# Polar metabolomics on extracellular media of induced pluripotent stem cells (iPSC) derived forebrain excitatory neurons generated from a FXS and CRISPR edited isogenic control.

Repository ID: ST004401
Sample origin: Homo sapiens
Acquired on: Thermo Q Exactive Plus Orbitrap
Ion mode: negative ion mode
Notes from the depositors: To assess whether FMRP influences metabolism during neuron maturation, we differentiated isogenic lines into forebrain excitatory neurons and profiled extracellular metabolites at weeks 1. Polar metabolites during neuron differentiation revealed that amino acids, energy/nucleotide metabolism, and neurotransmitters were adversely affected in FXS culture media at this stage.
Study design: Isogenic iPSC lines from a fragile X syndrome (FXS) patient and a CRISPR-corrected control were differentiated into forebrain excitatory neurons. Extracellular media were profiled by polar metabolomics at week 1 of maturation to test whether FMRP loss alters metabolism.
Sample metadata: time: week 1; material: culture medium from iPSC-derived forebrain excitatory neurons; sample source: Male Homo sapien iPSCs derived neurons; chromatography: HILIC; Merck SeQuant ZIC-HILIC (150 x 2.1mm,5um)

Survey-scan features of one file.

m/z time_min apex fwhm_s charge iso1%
199.098 7.34 3.4e4 6 - -
94.971 7.34 3.3e4 6 - -
214.109 7.34 3.2e4 16 - -
164.057 7.34 3.2e4 7 - -
140.918 7.34 3.2e4 10 - -
167.020 7.36 1.7e5 17 - -
119.946 7.36 5.4e4 13 - -
258.982 7.36 3.2e4 9 - -
195.810 7.39 2.8e5 29 - -
169.833 7.39 8.9e4 7 - -
201.801 7.39 4.3e4 7 - -
209.787 7.41 1.1e5 12 - -
207.789 7.41 7.3e4 9 - -
208.789 7.41 7.2e4 12 - -
211.784 7.41 4.5e4 7 - -
103.039 7.41 3.4e4 10 - -
139.014 7.41 3.0e4 6 - -
258.837 7.41 4.0e4 7 - -
252.838 7.41 3.1e4 9 - -
212.883 7.43 1.1e5 20 - -
417.180 7.43 7.2e4 11 1 19
252.884 7.43 6.3e4 6 - -
135.894 7.43 6.0e4 27 - -
329.153 7.43 5.9e4 9 - -
254.882 7.43 5.1e4 10 - -
206.791 7.43 5.1e4 7 - -
180.077 7.43 4.9e4 9 - -
74.961 7.43 4.1e4 9 - -
214.880 7.43 4.0e4 10 - -
149.054 7.43 3.6e4 16 - -
230.801 7.43 3.1e4 4 - -
160.841 7.46 2.3e5 26 - -
169.834 7.46 9.8e4 19 - -
203.056 7.46 9.0e4 16 - -
126.902 7.46 8.4e4 17 - -
146.863 7.46 4.6e4 17 - -
174.828 7.46 4.0e4 12 - -
255.837 7.46 3.5e4 9 - -
108.936 7.46 3.4e4 7 - -
115.003 7.46 3.3e4 7 - -
126.030 7.46 3.3e4 7 - -
232.801 7.46 3.0e4 4 - -
328.169 7.46 2.2e5 13 1 22
289.070 7.46 4.9e4 9 - -
276.932 7.48 1.9e5 14 - -
295.097 7.48 1.9e5 10 - -
209.934 7.48 1.7e5 17 - -
314.906 7.48 1.4e5 13 - -
174.860 7.48 7.1e4 19 - -
171.830 7.48 6.6e4 16 - -
159.904 7.48 6.1e4 13 - -
211.931 7.48 5.8e4 16 - -
212.928 7.48 4.2e4 7 - -
277.931 7.48 4.0e4 12 - -
239.004 7.48 3.3e4 7 - -
329.923 7.49 7.1e4 12 - -
275.935 7.49 5.1e4 12 - -
258.921 7.51 2.5e5 13 - -
138.874 7.51 2.2e5 14 - -
136.876 7.51 2.0e5 13 - -
154.868 7.51 1.9e5 22 - -
134.864 7.51 1.9e5 32 - -
251.107 7.51 1.1e5 13 - -
136.862 7.51 1.0e5 27 - -
122.071 7.51 1.0e5 17 - -
260.998 7.51 9.4e4 9 - -
262.996 7.51 8.1e4 10 - -
252.942 7.51 7.4e4 12 - -
314.086 7.51 7.0e4 13 1 12
144.865 7.51 6.7e4 17 - -
259.985 7.51 4.1e4 10 - -
112.050 7.51 3.3e4 7 - -
312.909 7.51 3.0e5 13 1 24
406.903 7.51 1.1e5 12 1 28
198.954 7.53 3.0e5 14 - -
155.910 7.53 2.9e5 16 1 11
172.957 7.53 2.8e5 16 - -
112.922 7.53 1.1e5 16 - -
336.899 7.53 9.4e4 11 1 30
348.888 7.53 8.0e4 12 - -
140.871 7.53 7.8e4 13 - -
197.957 7.53 7.3e4 13 - -
366.886 7.53 6.8e4 12 - -
257.925 7.53 6.3e4 14 - -
128.899 7.53 6.2e4 13 - -
289.909 7.53 6.0e4 14 - -
72.992 7.53 4.4e4 9 - -
261.982 7.53 4.1e4 10 - -
234.930 7.53 4.0e4 12 - -
414.129 7.53 3.6e4 9 - -
254.939 7.53 3.6e4 9 - -
377.086 7.55 2.3e5 19 - -
230.103 7.55 2.2e5 11 - -
346.891 7.55 1.9e5 13 - -
233.924 7.55 1.7e5 13 - -
364.889 7.55 1.6e5 12 - -
310.902 7.55 1.6e5 13 1 26
188.092 7.55 1.4e5 13 - -
175.024 7.55 1.2e5 14 - -
152.883 7.55 1.1e5 16 - -
180.859 7.55 1.1e5 17 - -
110.925 7.55 1.0e5 16 - -
234.921 7.55 9.4e4 13 - -
370.869 7.55 9.3e4 10 - -
262.784 7.55 9.1e4 10 - -
350.050 7.55 9.0e4 8 1 16
192.051 7.55 8.7e4 12 - -
379.083 7.55 8.6e4 17 - -
311.912 7.55 8.0e4 14 - -
177.859 7.55 7.8e4 19 - -
266.804 7.55 7.2e4 14 - -
198.808 7.55 6.6e4 17 - -
168.102 7.55 5.0e4 6 - -
259.921 7.55 4.9e4 13 - -
156.865 7.55 4.5e4 9 - -
396.077 7.55 3.6e4 7 - -
335.902 7.55 3.6e4 10 - -
220.101 7.55 3.2e4 6 - -
246.057 7.58 2.8e5 16 - -
134.883 7.58 2.6e5 12 - -
158.081 7.58 1.8e5 23 - -
274.094 7.58 1.2e5 10 1 16
172.829 7.58 1.2e5 29 - -
154.946 7.58 1.1e5 14 - -
196.063 7.58 7.8e4 7 - -
248.114 7.58 7.2e4 9 1 7
170.828 7.58 5.5e4 10 - -
346.879 7.58 5.2e4 10 1 15
264.781 7.58 5.1e4 7 - -
103.002 7.58 4.9e4 12 - -
340.104 7.58 4.5e4 13 - -
179.859 7.58 4.4e4 12 - -
328.925 7.58 4.1e4 10 - -
208.845 7.58 4.1e4 9 - -
156.066 7.58 3.9e4 16 - -
245.043 7.58 3.4e4 4 - -
347.891 7.58 3.1e4 10 - -
284.049 7.60 2.6e5 12 - -
96.921 7.60 2.3e5 12 - -
148.863 7.60 1.6e5 10 - -
268.801 7.60 1.2e5 13 - -
292.892 7.60 1.1e5 10 - -
214.048 7.60 9.8e4 13 - -
218.103 7.60 9.5e4 20 - -
270.798 7.60 9.2e4 10 - -
150.886 7.60 8.9e4 19 - -
140.046 7.60 8.8e4 13 - -
286.880 7.60 8.3e4 10 - -
288.877 7.60 7.5e4 10 - -
178.858 7.60 7.1e4 17 - -
374.027 7.60 6.1e4 7 - -
102.018 7.60 5.6e4 39 - -
220.083 7.60 5.4e4 7 - -
202.803 7.60 4.9e4 9 - -
260.787 7.60 4.5e4 10 - -
118.004 7.60 3.8e4 12 - -
202.828 7.60 3.8e4 7 - -
248.080 7.60 3.7e4 4 - -
257.079 7.60 3.5e4 4 - -
304.016 7.60 3.4e4 10 - -
270.899 7.60 3.3e4 13 - -
231.107 7.60 3.3e4 9 - -
287.043 7.60 3.2e4 12 - -
365.889 7.60 3.2e4 13 - -
238.072 7.61 7.3e4 20 - -
227.069 7.61 3.8e4 12 - -
267.035 7.61 3.5e4 12 - -
290.906 7.61 3.1e4 13 - -
338.050 7.63 1.4e5 6 1 27
287.912 7.63 1.3e5 14 - -
248.054 7.63 1.2e5 13 - -
206.072 7.63 1.0e5 12 - -
200.806 7.63 8.4e4 17 - -
362.027 7.63 6.7e4 7 - -
201.089 7.63 5.5e4 12 - -
210.842 7.63 5.4e4 12 - -
112.998 7.63 4.7e4 7 - -
192.066 7.63 4.6e4 36 - -
182.861 7.63 4.5e4 13 - -
378.089 7.63 4.1e4 16 - -
306.120 7.63 4.1e4 13 - -
384.078 7.63 4.0e4 10 - -
190.062 7.63 3.7e4 6 - -
187.073 7.63 3.4e4 7 - -
379.115 7.63 3.0e5 9 1 18
170.832 7.65 2.4e5 30 - -
142.050 7.65 2.3e5 39 - -
363.023 7.65 1.1e5 10 - -
268.902 7.65 8.3e4 13 - -
316.081 7.65 8.3e4 9 - -
176.858 7.65 6.0e4 17 - -
116.034 7.68 2.2e5 16 - -
117.018 7.68 1.3e5 30 - -
218.067 7.68 1.1e5 20 - -
206.103 7.68 1.0e5 12 - -
129.018 7.68 8.7e4 17 - -
98.060 7.68 7.4e4 14 - -
211.973 7.68 7.1e4 7 - -
286.070 7.68 4.6e4 9 - -
88.003 7.68 4.5e4 12 - -
